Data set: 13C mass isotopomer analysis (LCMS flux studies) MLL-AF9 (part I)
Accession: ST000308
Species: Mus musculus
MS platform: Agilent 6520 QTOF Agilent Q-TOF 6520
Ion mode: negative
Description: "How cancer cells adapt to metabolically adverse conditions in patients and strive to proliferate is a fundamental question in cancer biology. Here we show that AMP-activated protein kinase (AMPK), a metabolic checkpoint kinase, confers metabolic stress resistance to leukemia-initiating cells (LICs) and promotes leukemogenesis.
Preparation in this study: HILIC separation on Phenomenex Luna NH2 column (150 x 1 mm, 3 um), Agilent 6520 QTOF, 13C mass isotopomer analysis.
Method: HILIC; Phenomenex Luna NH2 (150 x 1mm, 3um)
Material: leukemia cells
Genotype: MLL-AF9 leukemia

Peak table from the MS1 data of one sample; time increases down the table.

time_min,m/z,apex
15.01,170.044,3.8e3
15.01,195.808,1.8e3
15.01,488.262,1.4e3
15.01,444.233,1.3e3
15.01,136.887,1.2e3
15.03,115.073,1.9e3
15.03,486.247,1.4e3
15.04,173.090,3.1e3
15.04,200.056,3.1e3
15.04,114.018,2.5e3
15.04,126.055,2.4e3
15.04,88.040,2.3e3
15.04,143.105,2.1e3
15.04,82.065,2.0e3
15.04,152.984,1.6e3
15.04,173.005,1.5e3
15.04,132.030,1.4e3
15.06,422.154,5.4e3
15.06,156.029,2.6e3
15.08,314.900,1.5e3
15.08,235.178,1.2e3
15.09,85.029,2.8e3
15.09,101.024,1.7e3
15.09,188.986,1.5e3
15.09,364.080,1.3e3
15.11,131.034,3.7e3
15.11,68.051,2.3e3
15.11,168.981,1.9e3
15.11,190.017,1.4e3
15.14,323.009,2.8e3
15.14,997.016,1.8e3
15.18,73.029,3.8e3
15.18,309.101,2.5e3
15.19,87.008,1.5e3
15.19,271.096,1.3e3
15.21,174.970,5.1e3
15.23,190.970,2.4e3
15.23,290.983,1.7e3
15.23,304.984,1.3e3
15.23,164.926,1.2e3
15.24,289.019,5.4e3
15.24,159.009,4.3e3
15.24,322.042,4.2e3
15.24,192.968,2.2e3
15.24,671.098,1.5e3
15.28,325.073,1.6e3
15.29,572.079,5.7e3
15.29,547.164,1.4e3
15.31,314.964,2.5e3
15.31,197.806,2.3e3
15.31,542.069,2.2e3
15.33,227.128,2.8e3
15.33,353.074,1.8e3
15.34,173.103,1.5e3
15.34,367.086,1.4e3
15.36,313.044,2.9e3
15.36,202.943,2.5e3
15.36,132.030,2.5e3
15.38,173.007,2.9e3
15.38,186.978,1.9e3
15.38,195.810,1.8e3
15.38,331.102,1.7e3
15.38,220.030,1.6e3
15.38,444.134,1.5e3
15.38,465.159,1.5e3
15.38,290.083,1.4e3
15.38,248.034,1.4e3
15.38,226.988,1.4e3
15.39,223.029,3.9e3
15.39,519.110,3.8e3
15.39,325.035,3.2e3
15.39,208.935,3.2e3
15.39,154.948,3.0e3
15.39,345.091,2.3e3
15.39,332.917,2.1e3
15.39,281.026,1.9e3
15.39,112.041,1.5e3
15.41,223.027,4.4e3
15.41,143.068,2.2e3
15.41,276.933,1.9e3
15.41,327.027,1.6e3
15.41,143.104,1.6e3
15.41,142.049,1.5e3
15.41,271.153,1.2e3
15.43,443.130,4.7e3
15.43,348.085,4.1e3
15.43,442.134,3.7e3
15.43,454.110,3.6e3
15.43,163.025,3.1e3
15.43,295.092,2.9e3
15.43,318.078,2.4e3
15.43,383.084,1.5e3
15.43,354.051,1.3e3
15.44,253.037,6.0e3
15.44,625.047,3.3e3
15.44,187.062,2.1e3
15.44,364.084,1.6e3
15.44,686.016,1.4e3
15.46,679.997,4.1e3
15.46,644.027,3.7e3
